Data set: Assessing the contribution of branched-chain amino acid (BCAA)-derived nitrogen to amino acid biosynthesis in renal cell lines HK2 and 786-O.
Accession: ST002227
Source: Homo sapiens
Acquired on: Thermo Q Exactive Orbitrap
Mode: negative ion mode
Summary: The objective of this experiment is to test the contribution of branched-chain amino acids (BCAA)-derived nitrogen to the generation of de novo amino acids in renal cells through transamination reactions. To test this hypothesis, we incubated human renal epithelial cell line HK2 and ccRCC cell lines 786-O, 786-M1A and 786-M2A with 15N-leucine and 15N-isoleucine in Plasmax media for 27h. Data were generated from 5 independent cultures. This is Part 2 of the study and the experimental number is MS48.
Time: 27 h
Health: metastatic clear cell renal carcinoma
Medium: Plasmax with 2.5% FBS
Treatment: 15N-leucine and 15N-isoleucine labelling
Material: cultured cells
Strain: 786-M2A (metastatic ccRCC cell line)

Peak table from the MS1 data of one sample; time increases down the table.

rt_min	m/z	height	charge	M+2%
1.53	524.298	1.8e5	-	-
1.53	378.166	1.7e5	-	-
1.53	597.303	1.6e5	1	-
1.53	116.934	1.5e5	-	-
1.53	599.320	1.5e5	-	-
1.53	359.164	1.3e5	-	-
1.53	526.257	1.3e5	-	-
1.53	255.123	1.0e5	-	-
1.53	327.180	9.7e4	-	-
1.53	372.160	9.3e4	-	-
1.53	273.134	8.3e4	-	-
1.53	374.139	7.9e4	-	-
1.53	341.160	7.5e4	-	-
1.53	283.118	6.6e4	-	-
1.53	283.154	6.5e4	-	-
1.53	261.133	6.3e4	-	-
1.53	381.191	6.3e4	-	-
1.53	99.081	5.5e4	-	-
1.53	621.303	5.4e4	-	-
1.55	427.233	7.5e5	1	-
1.55	221.154	5.3e5	1	-
1.55	506.287	4.2e5	1	-
1.55	235.133	3.4e5	-	-
1.55	114.936	3.4e5	-	-
1.55	409.222	3.3e5	1	-
1.55	459.223	2.7e5	-	-
1.55	209.094	2.5e5	-	-
1.55	417.225	1.9e5	1	-
1.55	211.133	1.9e5	-	-
1.55	735.529	1.9e5	1	-
1.55	207.138	1.7e5	-	-
1.55	429.079	1.7e5	1	-
1.55	415.233	1.5e5	-	-
1.55	98.813	1.1e5	-	-
1.55	291.160	1.1e5	-	-
1.55	413.217	1.1e5	-	-
1.55	305.175	1.0e5	-	-
1.55	207.087	9.6e4	-	-
1.55	223.798	9.3e4	-	-
1.55	610.334	8.7e4	-	-
1.55	247.081	7.3e4	-	-
1.55	263.164	7.3e4	-	-
1.55	441.213	7.0e4	-	-
1.55	499.217	6.9e4	-	-
1.55	493.228	6.9e4	-	-
1.55	738.494	6.8e4	-	-
1.55	362.172	5.9e4	-	-
1.57	524.277	7.9e5	1	-
1.57	443.228	6.2e5	1	-
1.57	249.031	6.2e5	1	-
1.57	526.293	4.9e5	1	-
1.57	464.314	2.8e5	1	-
1.57	633.375	2.2e5	1	-
1.57	223.133	1.8e5	-	-
1.57	528.307	1.8e5	1	-
1.57	429.213	1.3e5	-	-
1.57	299.026	1.1e5	-	-
1.57	449.211	9.9e4	-	-
1.57	247.169	9.5e4	-	-
1.57	324.290	7.2e4	-	-
1.57	151.076	6.8e4	-	-
1.57	111.008	6.7e4	-	-
1.57	264.160	6.7e4	-	-
1.57	328.155	5.8e4	-	-
1.59	500.277	9.9e5	1	-
1.59	478.293	6.9e5	1	-
1.59	447.214	3.0e5	-	-
1.59	480.309	2.7e5	-	-
1.59	502.294	2.5e5	1	-
1.59	490.229	2.2e5	1	-
1.59	498.261	1.7e5	1	-
1.59	355.064	1.5e5	-	-
1.59	565.348	7.8e4	-	-
1.59	223.097	6.8e4	-	-
1.59	476.276	5.8e4	-	-
1.59	225.795	5.5e4	-	-
1.61	436.282	2.6e5	1	-
1.61	475.169	2.5e5	-	-
1.61	221.118	2.4e5	-	-
1.61	477.166	2.3e5	1	-
1.61	506.223	1.8e5	1	-
1.61	462.298	1.7e5	-	-
1.61	239.092	1.5e5	-	-
1.61	307.165	1.4e5	-	-
1.61	373.141	1.2e5	-	-
1.61	568.361	1.2e5	-	-
1.61	167.037	1.2e5	-	-
1.61	452.277	9.4e4	-	-
1.61	450.261	9.3e4	-	-
1.61	195.078	8.7e4	-	-
1.61	493.162	7.2e4	-	-
1.61	233.081	6.9e4	-	-
1.61	185.118	6.4e4	-	-
1.61	360.257	6.4e4	-	-
1.61	369.191	5.8e4	-	-
1.63	582.340	3.8e5	1	-
1.63	402.176	3.4e5	1	-
1.63	329.160	2.4e5	-	-
1.63	584.356	2.1e5	1	-
1.63	242.176	1.9e5	-	-
1.63	540.329	1.7e5	-	-
1.63	262.144	1.5e5	-	-
1.63	494.324	1.4e5	-	-
1.63	238.108	1.4e5	-	-
1.63	275.113	1.1e5	-	-
1.63	193.086	8.8e4	-	-
1.63	153.092	7.2e4	-	-
1.63	566.347	6.6e4	-	-
1.63	435.251	6.5e4	-	-
1.63	195.102	5.7e4	-	-
1.63	167.071	5.2e4	-	-
1.65	285.125	8.9e5	1	-
1.65	248.973	6.5e5	-	-
1.65	556.324	3.6e5	1	-
1.65	385.150	1.6e5	-	-
1.65	526.313	1.4e5	-	-
1.65	375.157	9.5e4	-	-
1.65	355.176	8.8e4	-	-
1.65	198.864	8.3e4	-	-
1.65	337.905	8.1e4	-	-
1.65	235.121	8.0e4	-	-
1.65	209.012	7.5e4	-	-
1.65	512.297	6.5e4	-	-
1.65	491.163	6.4e4	-	-
1.65	351.033	6.1e4	-	-
1.65	211.060	5.5e4	-	-
1.65	554.309	5.3e4	-	-
1.67	245.096	3.0e5	-	-
1.67	188.074	2.9e5	-	-
1.67	353.160	2.7e5	-	-
1.67	551.346	6.9e4	-	-
1.67	187.006	6.1e4	-	-
1.70	239.139	9.3e5	-	-
1.70	387.165	3.5e5	-	-
1.70	171.102	2.4e5	-	-
1.70	403.160	1.9e5	-	-
1.70	227.092	1.2e5	-	-
1.70	115.003	1.1e5	-	-
1.70	297.170	9.4e4	-	-
1.70	199.097	5.9e4	-	-
1.70	243.087	5.5e4	-	-
1.72	341.280	1.5e5	-	-
1.72	215.092	1.5e5	-	-
1.72	154.063	1.1e5	-	-
1.72	155.071	9.2e4	-	-
1.72	197.081	7.7e4	-	-
1.72	152.071	7.1e4	-	-
1.72	397.197	6.6e4	-	-
1.72	233.102	6.0e4	-	-
1.72	259.118	5.4e4	-	-
1.72	139.076	5.3e4	-	-
1.74	90.971	7.7e5	-	-
1.74	160.043	7.3e5	-	-
1.74	129.092	6.7e5	-	-
1.74	103.040	4.6e5	-	-
1.74	595.327	4.2e5	-	-
1.74	345.155	3.2e5	-	-
1.74	85.029	3.1e5	-	-
1.74	171.066	3.1e5	-	-
1.74	188.092	2.4e5	-	-
1.74	236.092	1.8e5	-	-
1.74	227.128	1.6e5	-	-
1.74	241.144	1.4e5	-	-
1.74	202.108	1.4e5	-	-
1.74	199.061	1.3e5	-	-
1.74	211.097	1.3e5	-	-
1.74	316.139	1.0e5	-	-
1.74	578.325	9.3e4	-	-
1.74	142.050	8.9e4	-	-
1.74	187.097	7.7e4	-	-
1.74	226.108	7.6e4	-	-
1.74	240.123	7.2e4	-	-
1.74	245.102	5.8e4	-	-
1.76	205.063	8.9e5	-	-
1.76	184.078	8.5e5	1	-
1.76	389.153	8.0e5	1	-
1.76	153.071	4.1e5	-	-
1.76	523.270	3.3e5	-	-
1.76	203.049	3.1e5	-	-
1.76	138.086	2.8e5	-	-
1.76	283.007	2.7e5	-	-
1.76	170.082	2.7e5	-	-
1.76	178.815	2.5e5	-	-
1.76	189.076	2.2e5	-	-
1.76	244.118	2.0e5	-	-
1.76	184.061	1.6e5	-	-
1.76	181.070	1.5e5	-	-
1.76	156.066	1.5e5	-	-
1.76	187.060	1.3e5	-	-
1.76	136.070	1.2e5	-	-
1.76	178.051	1.2e5	-	-
1.76	241.107	9.6e4	-	-
1.76	172.142	9.6e4	-	-
1.78	176.038	5.1e5	-	-
1.78	267.064	1.7e5	-	-
1.78	245.056	1.5e5	-	-
1.78	140.071	1.4e5	-	-
1.78	223.074	1.2e5	-	-
1.78	351.020	1.1e5	-	-
1.78	157.050	9.5e4	-	-
